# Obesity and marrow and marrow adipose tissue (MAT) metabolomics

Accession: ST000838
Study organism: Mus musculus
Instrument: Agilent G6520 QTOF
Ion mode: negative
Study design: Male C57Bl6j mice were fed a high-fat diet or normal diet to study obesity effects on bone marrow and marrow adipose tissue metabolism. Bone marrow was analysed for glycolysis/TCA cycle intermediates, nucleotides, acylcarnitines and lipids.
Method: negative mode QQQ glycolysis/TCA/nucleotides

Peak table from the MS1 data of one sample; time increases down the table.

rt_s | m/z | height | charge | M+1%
712 | 164.840 | 1.1e3 | - | -
712 | 241.221 | 1.0e3 | - | -
712 | 337.902 | 1.0e3 | - | -
712 | 473.266 | 9.5e2 | - | -
712 | 499.277 | 8.3e2 | - | -
712 | 545.288 | 8.2e2 | - | -
713 | 255.825 | 1.0e3 | - | -
713 | 531.298 | 1.0e3 | - | -
714 | 270.901 | 9.5e2 | - | -
715 | 513.298 | 1.3e3 | - | -
715 | 500.271 | 7.7e2 | - | -
716 | 284.271 | 1.5e3 | - | -
716 | 370.871 | 8.8e2 | - | -
717 | 329.097 | 1.7e3 | - | -
717 | 119.020 | 1.3e3 | - | -
717 | 209.067 | 1.0e3 | - | -
717 | 260.920 | 9.2e2 | - | -
717 | 289.098 | 8.7e2 | - | -
718 | 317.097 | 1.4e3 | - | -
718 | 367.066 | 9.0e2 | - | -
719 | 290.071 | 8.4e2 | - | -
720 | 211.934 | 1.6e3 | - | -
720 | 285.104 | 1.0e3 | - | -
720 | 365.893 | 9.3e2 | - | -
720 | 473.258 | 8.7e2 | - | -
720 | 343.105 | 7.6e2 | - | -
721 | 502.257 | 1.2e3 | - | -
721 | 136.892 | 1.1e3 | - | -
721 | 259.924 | 1.1e3 | - | -
721 | 463.273 | 1.1e3 | - | -
721 | 474.247 | 1.0e3 | - | -
721 | 297.029 | 1.0e3 | - | -
722 | 472.252 | 1.6e3 | - | -
722 | 517.278 | 1.2e3 | - | -
722 | 445.235 | 1.2e3 | - | -
722 | 330.977 | 1.1e3 | - | -
722 | 458.227 | 9.4e2 | - | -
722 | 241.219 | 8.6e2 | - | -
722 | 235.925 | 7.7e2 | - | -
724 | 195.035 | 1.1e3 | - | -
724 | 661.374 | 7.8e2 | - | -
725 | 446.243 | 8.9e2 | - | -
726 | 337.904 | 9.2e2 | - | -
727 | 370.869 | 7.6e2 | - | -
728 | 697.354 | 1.1e3 | 1 | 36
728 | 250.042 | 1.1e3 | - | -
728 | 460.231 | 7.8e2 | - | -
731 | 297.034 | 9.8e2 | - | -
731 | 528.288 | 7.5e2 | - | -
732 | 257.927 | 1.4e3 | - | -
732 | 275.109 | 9.9e2 | - | -
732 | 530.313 | 8.7e2 | - | -
733 | 472.254 | 1.7e3 | - | -
733 | 250.983 | 1.7e3 | - | -
733 | 389.123 | 1.3e3 | - | -
733 | 270.902 | 9.1e2 | - | -
733 | 462.267 | 8.6e2 | - | -
735 | 212.932 | 1.5e3 | - | -
736 | 285.101 | 1.1e3 | - | -
736 | 289.098 | 8.6e2 | - | -
737 | 332.920 | 1.2e3 | - | -
737 | 209.068 | 9.1e2 | - | -
737 | 155.949 | 7.6e2 | - | -
738 | 531.294 | 1.2e3 | - | -
738 | 543.292 | 8.6e2 | - | -
739 | 367.069 | 8.0e2 | - | -
739 | 673.349 | 7.7e2 | - | -
739 | 460.235 | 7.6e2 | - | -
740 | 194.911 | 1.2e3 | - | -
741 | 446.239 | 8.6e2 | - | -
741 | 372.136 | 7.8e2 | - | -
742 | 490.280 | 9.7e2 | - | -
742 | 281.251 | 8.9e2 | - | -
742 | 365.892 | 7.6e2 | - | -
743 | 291.099 | 8.8e2 | - | -
743 | 263.063 | 8.6e2 | - | -
743 | 545.293 | 8.2e2 | - | -
744 | 330.085 | 8.5e2 | - | -
744 | 504.280 | 8.5e2 | - | -
745 | 177.041 | 1.0e3 | - | -
745 | 527.287 | 8.5e2 | - | -
746 | 346.099 | 8.2e2 | - | -
748 | 195.037 | 1.2e3 | - | -
748 | 473.266 | 8.2e2 | - | -
749 | 255.824 | 1.1e3 | - | -
749 | 259.923 | 9.0e2 | - | -
750 | 285.104 | 9.7e2 | - | -
750 | 263.059 | 9.4e2 | - | -
751 | 527.281 | 1.1e3 | - | -
751 | 433.298 | 1.1e3 | - | -
751 | 471.261 | 1.0e3 | - | -
751 | 504.284 | 9.8e2 | - | -
751 | 407.283 | 9.4e2 | - | -
752 | 661.376 | 8.1e2 | - | -
754 | 372.136 | 9.6e2 | - | -
755 | 275.057 | 7.7e2 | - | -
756 | 194.909 | 1.3e3 | - | -
756 | 462.271 | 1.1e3 | - | -
756 | 177.038 | 7.6e2 | - | -
757 | 253.018 | 1.3e3 | - | -
757 | 346.098 | 8.9e2 | - | -
757 | 241.221 | 7.6e2 | - | -
758 | 488.285 | 1.7e3 | - | -
759 | 250.041 | 1.2e3 | - | -
759 | 325.190 | 7.7e2 | - | -
760 | 463.270 | 1.3e3 | - | -
760 | 622.331 | 1.1e3 | - | -
760 | 460.240 | 8.8e2 | - | -
760 | 291.103 | 8.0e2 | - | -
761 | 419.211 | 8.3e2 | - | -
762 | 531.296 | 1.0e3 | - | -
763 | 270.905 | 1.3e3 | - | -
763 | 195.037 | 1.0e3 | - | -
763 | 474.251 | 1.0e3 | - | -
763 | 272.889 | 8.7e2 | - | -
764 | 431.182 | 8.0e2 | - | -
765 | 276.937 | 8.8e2 | - | -
765 | 490.283 | 8.5e2 | - | -
766 | 253.022 | 1.2e3 | - | -
766 | 235.924 | 9.3e2 | - | -
767 | 326.027 | 1.2e3 | - | -
767 | 330.978 | 1.1e3 | - | -
767 | 259.926 | 9.2e2 | - | -
768 | 471.259 | 8.9e2 | - | -
768 | 309.103 | 8.4e2 | - | -
769 | 177.037 | 9.1e2 | - | -
770 | 209.067 | 9.7e2 | - | -
770 | 544.306 | 8.7e2 | - | -
770 | 340.040 | 8.0e2 | - | -
770 | 516.282 | 8.0e2 | - | -
772 | 673.350 | 9.0e2 | - | -
772 | 276.934 | 7.8e2 | - | -
773 | 331.102 | 1.3e3 | - | -
773 | 297.032 | 9.2e2 | - | -
773 | 372.140 | 8.2e2 | - | -
773 | 380.980 | 7.9e2 | - | -
773 | 294.895 | 7.9e2 | - | -
774 | 194.911 | 1.4e3 | - | -
774 | 462.267 | 9.0e2 | - | -
774 | 421.220 | 7.8e2 | - | -
776 | 502.263 | 1.2e3 | - | -
776 | 527.285 | 9.3e2 | - | -
777 | 486.256 | 1.7e3 | - | -
777 | 326.025 | 1.6e3 | - | -
777 | 505.280 | 1.1e3 | - | -
778 | 458.226 | 1.1e3 | - | -
778 | 367.066 | 7.9e2 | - | -
780 | 331.105 | 1.4e3 | - | -
780 | 332.923 | 1.0e3 | - | -
781 | 440.877 | 7.8e2 | - | -
782 | 346.879 | 1.2e3 | - | -
782 | 389.126 | 1.2e3 | - | -
782 | 447.263 | 7.9e2 | - | -
783 | 661.377 | 9.9e2 | - | -
783 | 460.240 | 9.1e2 | - | -
783 | 699.360 | 8.2e2 | 1 | 50
784 | 463.274 | 1.3e3 | - | -
784 | 445.239 | 8.8e2 | - | -
784 | 673.359 | 8.7e2 | - | -
785 | 208.074 | 1.1e3 | - | -
785 | 727.364 | 1.0e3 | 1 | 49
785 | 293.894 | 8.0e2 | - | -
786 | 335.907 | 1.2e3 | - | -
786 | 458.224 | 1.2e3 | - | -
786 | 531.303 | 9.5e2 | - | -
786 | 358.156 | 8.4e2 | - | -
787 | 673.351 | 1.0e3 | - | -
787 | 471.262 | 9.1e2 | - | -
788 | 259.923 | 1.1e3 | - | -
788 | 491.270 | 7.8e2 | - | -
789 | 485.265 | 8.0e2 | - | -
790 | 212.932 | 1.5e3 | - | -
790 | 415.181 | 9.3e2 | - | -
792 | 211.934 | 1.4e3 | - | -
792 | 341.035 | 1.4e3 | - | -
792 | 531.295 | 1.1e3 | - | -
792 | 209.066 | 1.1e3 | - | -
792 | 663.355 | 9.1e2 | - | -
792 | 309.103 | 7.9e2 | - | -
793 | 255.825 | 1.4e3 | - | -
793 | 193.056 | 8.0e2 | - | -
794 | 356.997 | 1.3e3 | - | -
794 | 313.911 | 1.2e3 | - | -
794 | 227.205 | 9.9e2 | - | -
795 | 305.083 | 1.3e3 | - | -
795 | 346.880 | 1.2e3 | - | -
795 | 699.357 | 8.9e2 | - | -
795 | 338.905 | 7.6e2 | - | -
796 | 490.282 | 1.1e3 | - | -
796 | 447.272 | 8.2e2 | - | -
798 | 198.957 | 1.4e3 | - | -
798 | 177.043 | 1.1e3 | - | -
798 | 418.234 | 7.9e2 | - | -
798 | 263.060 | 7.6e2 | - | -
799 | 415.183 | 8.5e2 | - | -
799 | 475.288 | 8.3e2 | - | -
799 | 299.823 | 8.2e2 | - | -
800 | 562.040 | 1.6e3 | 1 | 37
800 | 729.362 | 9.4e2 | - | -
800 | 272.885 | 7.9e2 | - | -
